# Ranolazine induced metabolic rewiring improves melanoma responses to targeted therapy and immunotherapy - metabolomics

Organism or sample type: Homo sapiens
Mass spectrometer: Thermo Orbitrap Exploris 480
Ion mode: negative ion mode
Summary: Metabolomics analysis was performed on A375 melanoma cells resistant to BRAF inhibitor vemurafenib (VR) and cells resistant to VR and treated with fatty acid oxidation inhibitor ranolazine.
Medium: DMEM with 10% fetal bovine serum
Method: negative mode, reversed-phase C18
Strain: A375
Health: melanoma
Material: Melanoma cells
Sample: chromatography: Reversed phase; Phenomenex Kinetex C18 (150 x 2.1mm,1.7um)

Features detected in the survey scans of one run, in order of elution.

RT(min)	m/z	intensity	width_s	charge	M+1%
2.59	137.987	1.1e5	22	-	-
2.59	705.571	1.0e5	9	-	-
2.59	168.989	1.0e5	17	-	-
2.59	173.082	9.8e4	7	-	-
2.59	442.266	9.2e4	15	-	-
2.59	443.302	8.8e4	4	-	-
2.59	371.084	8.7e4	2	-	-
2.59	655.422	8.6e4	1	-	-
2.59	277.184	7.8e4	12	-	-
2.59	179.056	7.6e4	4	-	-
2.59	452.295	7.3e4	1	-	-
2.59	538.387	7.0e4	1	-	-
2.59	379.245	6.6e4	9	-	-
2.59	571.325	6.0e4	2	-	-
2.59	227.092	5.9e4	11	-	-
2.59	355.089	5.7e4	5	-	-
2.59	325.079	6.6e5	1	-	-
2.59	277.217	1.3e5	1	-	-
2.59	454.258	8.6e4	1	-	-
2.59	478.302	7.4e4	1	-	-
2.59	459.351	6.7e4	11	-	-
2.59	185.118	6.6e4	3	-	-
2.59	218.852	6.3e4	1	-	-
2.59	413.291	6.0e4	1	-	-
2.60	213.150	6.5e4	9	-	-
2.60	257.139	7.7e4	7	-	-
2.60	659.529	7.2e4	5	-	-
2.60	251.202	6.8e4	6	-	-
2.60	175.080	5.5e4	3	-	-
2.60	389.295	1.4e5	2	-	-
2.60	174.887	1.0e5	18	-	-
2.60	401.141	6.7e4	6	-	-
2.60	535.274	6.1e4	5	-	-
2.61	171.103	3.0e5	4	-	-
2.61	867.539	9.6e4	4	1	50
2.61	693.086	8.6e4	2	-	-
2.61	614.563	8.3e4	9	-	-
2.61	327.233	7.9e5	2	1	28
2.61	143.991	1.5e5	8	-	-
2.61	355.285	1.1e5	2	-	-
2.61	657.529	7.9e4	2	-	-
2.61	138.020	5.7e4	10	-	-
2.62	325.275	4.9e5	4	1	28
2.62	239.202	1.7e5	3	-	-
2.62	201.906	1.6e5	9	-	-
2.62	551.363	1.3e5	6	-	-
2.62	134.866	6.3e4	4	-	-
2.62	465.084	4.6e5	2	1	26
2.62	873.541	2.2e5	4	-	-
2.62	822.538	1.5e5	2	-	-
2.62	492.103	1.4e5	1	-	-
2.62	451.325	5.4e4	2	-	-
2.63	69.009	6.2e4	5	-	-
2.63	93.824	5.8e4	2	-	-
2.63	797.534	1.3e5	6	-	-
2.63	241.996	7.7e4	3	-	-
2.64	897.550	5.9e5	5	1	48
2.64	821.535	3.1e5	3	-	-
2.64	535.413	1.4e5	12	-	-
2.64	201.957	8.5e4	16	-	-
2.64	655.570	6.8e4	4	-	-
2.64	539.326	6.1e4	10	-	-
2.64	369.267	5.9e4	5	-	-
2.64	487.400	5.8e4	4	-	-
2.64	184.916	5.7e4	3	-	-
2.64	337.275	5.7e4	3	-	-
2.64	513.355	5.5e4	1	-	-
2.64	218.852	5.4e4	2	-	-
2.64	538.387	6.7e4	4	-	-
2.64	330.292	6.1e4	6	-	-
2.64	403.140	6.0e4	12	-	-
2.65	92.928	9.3e4	15	-	-
2.65	389.336	7.2e4	6	-	-
2.65	874.544	5.6e4	4	-	-
2.65	299.149	5.4e4	8	-	-
2.65	759.519	2.2e5	4	1	53
2.65	256.846	1.0e5	13	-	-
2.65	571.513	8.1e4	4	-	-
2.65	612.331	5.9e4	3	-	-
2.65	175.080	5.5e4	3	-	-
2.66	503.127	2.6e5	3	1	44
2.66	116.972	1.7e5	15	-	-
2.66	78.919	7.8e4	8	-	-
2.66	353.306	7.6e4	3	-	-
2.66	538.378	7.5e4	11	-	-
2.66	221.082	5.6e4	7	-	-
2.66	160.911	5.6e4	4	-	-
2.66	227.401	3.4e5	9	-	-
2.67	594.376	2.0e5	13	-	-
2.67	97.328	1.4e5	11	-	-
2.67	285.244	1.3e5	4	-	-
2.67	300.263	1.2e5	3	-	-
2.67	375.308	1.1e5	2	-	-
2.67	733.503	1.0e5	3	-	-
2.67	313.239	9.8e4	3	-	-
2.67	95.504	9.5e4	7	-	-
2.67	539.104	9.4e4	3	-	-
2.67	223.020	7.3e4	7	-	-
2.67	93.824	6.9e4	2	-	-
2.67	313.275	6.7e4	5	-	-
2.67	452.294	6.1e4	2	-	-
2.67	680.550	5.7e4	4	-	-
2.67	129.019	1.2e5	3	-	-
2.67	327.291	9.6e4	4	-	-
2.67	680.478	9.3e4	6	-	-
2.67	419.320	6.7e4	6	-	-
2.68	489.129	1.4e5	1	-	-
2.68	475.113	1.3e5	2	-	-
2.68	118.970	7.4e4	9	-	-
2.68	94.925	6.8e4	8	-	-
2.68	145.051	6.3e4	9	-	-
2.68	459.351	5.7e4	3	-	-
2.68	465.084	5.6e5	2	1	28
2.68	823.549	1.7e5	2	-	-
2.68	412.343	1.0e5	2	-	-
2.68	369.259	7.6e4	17	-	-
2.68	513.237	7.2e4	6	-	-
2.68	798.537	6.5e4	6	-	-
2.68	570.330	6.1e4	3	-	-
2.68	251.202	5.8e4	2	-	-
2.68	99.009	5.6e4	1	-	-
2.69	419.328	1.0e5	16	-	-
2.69	377.282	6.4e4	1	-	-
2.69	393.286	6.2e4	9	-	-
2.69	433.318	5.9e4	2	-	-
2.70	701.594	7.7e5	2	1	51
2.70	351.231	6.2e5	2	1	20
2.70	614.358	3.8e5	36	-	-
2.70	395.275	3.7e5	16	1	28
2.70	543.463	2.8e5	1	-	-
2.70	463.328	2.0e5	2	-	-
2.70	492.104	1.9e5	2	-	-
2.70	704.569	1.9e5	20	-	-
2.70	449.312	1.6e5	2	-	-
2.70	439.283	1.4e5	1	-	-
2.70	779.571	1.4e5	1	1	33
2.70	571.477	1.2e5	1	-	-
2.70	821.647	9.4e4	6	-	-
2.70	585.362	8.8e4	5	-	-
2.70	98.025	8.4e4	5	-	-
2.70	521.083	8.0e4	1	-	-
2.70	201.077	7.7e4	8	-	-
2.70	824.553	6.8e4	4	-	-
2.70	93.824	5.6e4	8	-	-
2.70	309.205	7.6e5	2	1	14
2.70	295.189	4.1e5	2	-	-
2.70	323.190	4.1e5	2	-	-
2.70	635.474	4.0e5	2	1	39
2.70	585.510	3.5e5	1	1	30
2.70	101.062	1.3e5	2	-	-
2.70	285.160	1.2e5	2	-	-
2.70	140.986	1.2e5	15	-	-
2.70	312.179	1.0e5	2	-	-
2.70	126.905	9.5e4	25	-	-
2.70	377.192	8.5e4	1	-	-
2.70	633.495	8.0e4	1	-	-
2.70	299.027	7.4e4	2	-	-
2.70	339.212	6.8e4	4	-	-
2.70	281.249	6.3e4	8	-	-
2.70	761.560	6.2e4	2	-	-
2.70	303.233	6.6e5	2	1	22
2.70	273.207	7.7e4	1	-	-
2.71	633.528	1.0e5	2	-	-
2.71	84.028	5.4e4	7	-	-
2.71	101.173	7.1e4	4	-	-
2.72	255.087	6.0e4	1	-	-
2.72	78.986	5.3e4	4	-	-
2.72	101.062	1.1e5	2	-	-
2.72	306.135	5.8e4	1	-	-
2.73	822.522	2.7e5	5	-	-
2.73	683.416	1.6e5	3	1	48
2.73	100.934	1.6e5	16	-	-
2.73	80.917	1.0e5	4	-	-
2.73	659.372	9.5e4	4	-	-
2.73	94.925	6.5e4	5	-	-
2.73	686.391	6.4e4	3	-	-
2.73	99.009	6.3e4	7	-	-
2.73	329.249	3.3e5	2	1	29
2.73	179.056	7.1e4	6	-	-
2.73	741.331	6.6e4	3	-	-
2.73	273.098	5.9e4	4	-	-
2.74	375.309	1.2e5	5	-	-
2.74	149.995	6.4e4	7	-	-
2.74	158.912	6.3e4	6	-	-
2.74	201.113	6.2e4	7	-	-
2.74	487.268	6.2e4	2	-	-
2.74	241.072	6.0e4	2	-	-
2.74	669.401	1.2e5	5	1	62
2.74	843.539	1.1e5	5	1	57
2.74	229.108	7.8e4	7	-	-
2.74	259.119	6.9e4	6	-	-
2.74	255.197	5.9e4	3	-	-
2.74	538.387	5.8e4	3	-	-
2.74	583.513	4.7e5	4	1	43
2.74	485.271	1.2e5	5	-	-
2.74	823.525	8.4e4	5	-	-
2.75	821.518	6.5e5	5	-	-
2.75	677.550	2.9e5	18	-	-
2.75	155.002	2.6e5	21	-	-
2.75	503.127	2.4e5	2	1	38
2.75	65.015	1.9e5	6	-	-
2.75	539.103	1.2e5	1	-	-
2.75	121.944	7.0e4	6	-	-
2.75	119.933	6.4e4	4	-	-
2.75	405.313	6.3e4	7	-	-
2.75	125.900	6.0e4	6	-	-
2.75	515.281	5.6e4	4	-	-
2.75	611.526	6.6e4	3	-	-
2.75	173.082	6.2e4	4	-	-
2.75	172.958	6.2e4	4	-	-
2.76	85.030	6.5e4	3	-	-
2.76	446.170	5.8e4	5	-	-
2.76	457.317	9.9e4	2	-	-
2.76	369.301	8.5e4	3	-	-
2.76	513.364	5.6e4	4	-	-
2.77	297.244	3.9e5	2	1	23
2.77	335.221	8.9e4	4	-	-
2.77	786.673	7.8e4	6	-	-
2.77	97.323	8.0e4	2	-	-
2.77	536.405	5.9e4	2	-	-
2.78	583.495	3.7e5	2	1	42
2.78	653.459	1.1e5	4	1	50
2.78	117.932	7.2e4	1	-	-
2.78	349.205	6.4e4	3	-	-
2.78	340.294	6.3e4	3	-	-
2.78	84.009	5.7e4	2	-	-
2.78	115.076	5.5e4	3	-	-
2.78	285.083	1.5e5	15	-	-
2.78	173.082	8.1e4	1	-	-
2.78	727.610	8.0e4	4	-	-
2.78	405.286	6.6e4	3	-	-
2.79	510.365	7.2e5	23	-	-
2.79	275.054	2.4e5	12	-	-
2.79	678.552	1.5e5	7	-	-
2.79	613.542	1.1e5	2	-	-
2.79	277.051	1.1e5	5	-	-
2.79	243.160	7.4e4	6	-	-
2.79	616.357	7.3e4	5	-	-
2.79	243.124	6.2e4	2	-	-
2.79	421.149	5.7e4	4	-	-
2.79	671.566	5.5e4	4	-	-
2.79	404.310	3.2e5	19	-	-
2.79	417.155	1.1e5	1	-	-
2.79	375.310	1.1e5	3	-	-
2.79	114.949	1.1e5	26	-	-
2.79	97.328	9.2e4	3	-	-
2.79	408.269	6.5e4	2	-	-
2.79	100.004	6.3e4	3	-	-
2.79	376.271	5.5e4	1	-	-
2.79	417.313	5.4e4	2	-	-
2.79	98.395	3.3e5	1	-	-
2.79	171.048	7.1e4	6	-	-
2.79	213.150	7.0e4	3	-	-
2.79	255.087	5.9e4	4	-	-
2.80	98.506	2.5e5	1	-	-
2.80	68.996	1.5e5	16	-	-
2.80	411.348	1.1e5	3	-	-
2.80	513.355	6.5e4	2	-	-
2.80	343.171	5.5e4	4	-	-
2.80	279.233	4.4e5	2	-	-
2.80	161.914	3.1e5	17	-	-
2.80	507.191	1.2e5	2	-	-
2.80	953.537	1.1e5	4	-	-
2.80	875.557	6.1e4	2	-	-
2.81	873.550	5.1e5	5	-	-
2.81	135.895	3.2e5	7	-	-
2.81	132.900	1.7e5	3	-	-
2.81	137.892	1.1e5	7	-	-
2.81	769.502	1.1e5	4	-	-
2.81	259.013	7.5e4	6	-	-
2.81	762.537	6.2e4	5	-	-
2.81	171.066	5.6e4	2	-	-
2.81	563.248	5.5e4	2	-	-
2.81	154.966	1.8e5	6	-	-
2.81	101.024	1.8e5	10	-	-
2.81	337.205	5.7e4	2	-	-
2.81	367.236	5.4e4	1	-	-
2.82	571.512	3.1e5	2	1	41
2.82	137.987	9.6e4	3	-	-
2.82	309.174	8.4e4	2	-	-
2.82	943.509	7.3e4	2	-	-
2.82	145.051	6.7e4	3	-	-
2.82	378.302	6.1e4	7	-	-
2.82	240.059	3.1e5	2	-	-
2.82	217.854	2.7e5	4	-	-
2.82	99.926	2.6e5	4	-	-
2.82	315.075	1.3e5	1	-	-
2.82	225.025	9.9e4	1	-	-
2.82	419.151	8.7e4	13	-	-
2.82	113.024	7.2e4	5	-	-
2.82	875.475	5.9e4	2	-	-
2.82	96.960	5.8e4	2	-	-
2.83	313.079	7.7e5	2	-	-
2.83	223.028	7.2e5	2	-	-
2.83	598.131	3.7e5	1	-	-
2.83	581.141	3.4e5	2	1	29
2.83	721.502	2.9e5	4	-	-
2.83	415.307	2.2e5	2	-	-
2.83	314.078	2.0e5	2	-	-
2.83	391.262	1.9e5	1	-	-
2.83	457.226	1.8e5	3	-	-
2.83	967.553	1.6e5	3	-	-
2.83	224.028	1.4e5	2	-	-
2.83	91.022	1.3e5	2	-	-
2.83	86.173	1.2e5	2	-	-
2.83	126.965	9.2e4	7	-	-
2.83	847.444	7.8e4	2	-	-
2.83	297.047	7.7e4	2	-	-
2.83	110.976	5.7e4	1	-	-
2.83	401.291	1.4e5	2	-	-
2.83	214.859	1.3e5	4	-	-
2.83	529.120	9.4e4	1	-	-
2.83	870.558	9.1e4	3	-	-
2.83	165.019	1.9e5	5	-	-
2.83	196.029	1.7e5	12	-	-
2.83	97.322	1.6e5	5	-	-
2.83	83.058	1.3e5	2	-	-
2.83	152.002	1.2e5	2	-	-
2.84	431.201	4.3e5	2	-	-
2.84	180.034	4.2e5	14	-	-
2.84	98.618	4.0e5	4	-	-
2.84	85.949	2.2e5	3	-	-
2.84	221.390	2.1e5	4	-	-
2.84	886.598	1.9e5	3	-	-
2.84	722.506	1.5e5	3	-	-
2.84	159.942	8.3e4	6	-	-
2.84	427.200	5.5e5	2	-	-
2.84	609.510	2.4e5	3	-	-
2.84	91.312	1.8e5	1	-	-
2.84	221.640	1.3e5	2	-	-
2.85	503.127	1.5e5	2	-	-
2.85	246.113	1.1e5	2	-	-
2.85	200.986	1.0e5	4	-	-
2.85	73.283	8.0e5	1	-	-
2.85	407.266	6.8e5	2	-	-
2.85	803.662	4.4e5	2	1	80
2.85	655.534	3.9e5	2	-	-
2.85	449.258	3.6e5	4	-	-
2.85	627.520	3.5e5	2	-	-
2.85	93.819	3.2e5	2	-	-
2.85	339.290	3.1e5	3	-	-
2.85	288.073	3.1e5	4	-	-
2.85	845.618	2.9e5	3	1	68
2.85	617.482	2.7e5	5	-	-
2.85	611.329	2.5e5	4	-	-
2.85	701.503	2.4e5	2	-	-
2.85	73.395	2.4e5	1	-	-
2.85	641.537	2.2e5	2	-	-
2.85	392.265	1.9e5	4	-	-
2.85	80.974	1.8e5	3	-	-
2.85	468.136	1.5e5	6	-	-
2.85	451.292	1.5e5	6	-	-
2.85	701.540	1.4e5	2	-	-
2.86	97.323	6.6e5	3	-	-
2.86	284.268	2.2e5	4	-	-
2.86	786.673	2.0e5	3	-	-
2.86	97.574	1.5e5	2	-	-
2.86	254.221	1.5e5	1	-	-
2.86	242.176	1.1e5	2	-	-
2.86	117.019	1.0e5	5	-	-
2.86	88.004	3.4e5	14	-	-
2.87	468.290	2.6e5	5	-	-
2.87	687.579	2.1e5	4	-	-
2.87	583.494	7.2e5	3	1	49
2.87	763.609	2.2e5	2	-	-
2.87	373.279	2.0e5	5	-	-
2.87	656.537	1.9e5	2	-	-
2.87	778.559	1.9e5	2	-	-
2.87	641.573	1.6e5	4	-	-
2.87	168.034	1.6e5	5	-	-
2.87	408.269	1.4e5	2	-	-
2.87	187.098	1.2e5	9	-	-
2.88	899.565	4.4e5	5	-	-
2.88	749.534	4.0e5	6	-	-
2.88	785.670	3.6e5	3	-	-
2.88	390.277	2.3e5	2	-	-
2.88	339.327	2.2e5	4	-	-
2.88	171.103	1.8e5	8	-	-
2.88	599.526	1.7e5	3	-	-
2.88	75.009	1.4e5	4	-	-
2.88	78.919	9.0e4	8	-	-
2.88	194.049	4.2e5	5	-	-
2.88	365.232	3.3e5	4	-	-
2.88	299.099	3.1e5	9	-	-
2.88	389.325	2.1e5	2	-	-
2.88	293.179	1.9e5	8	-	-
2.88	245.103	1.7e5	4	-	-
2.88	884.538	8.9e4	5	-	-
2.88	611.384	2.2e5	8	-	-
2.88	572.515	2.1e5	1	-	-
2.88	535.403	1.2e5	4	-	-
2.89	900.569	3.0e5	4	-	-
2.89	305.249	1.8e5	1	-	-
2.89	298.156	1.5e5	9	-	-
2.89	551.362	1.3e5	5	-	-
2.89	143.071	1.3e5	5	-	-
2.89	135.971	1.2e5	7	-	-
2.89	172.958	1.1e5	3	-	-
2.89	341.197	1.1e5	10	-	-
2.89	967.553	1.1e5	2	-	-
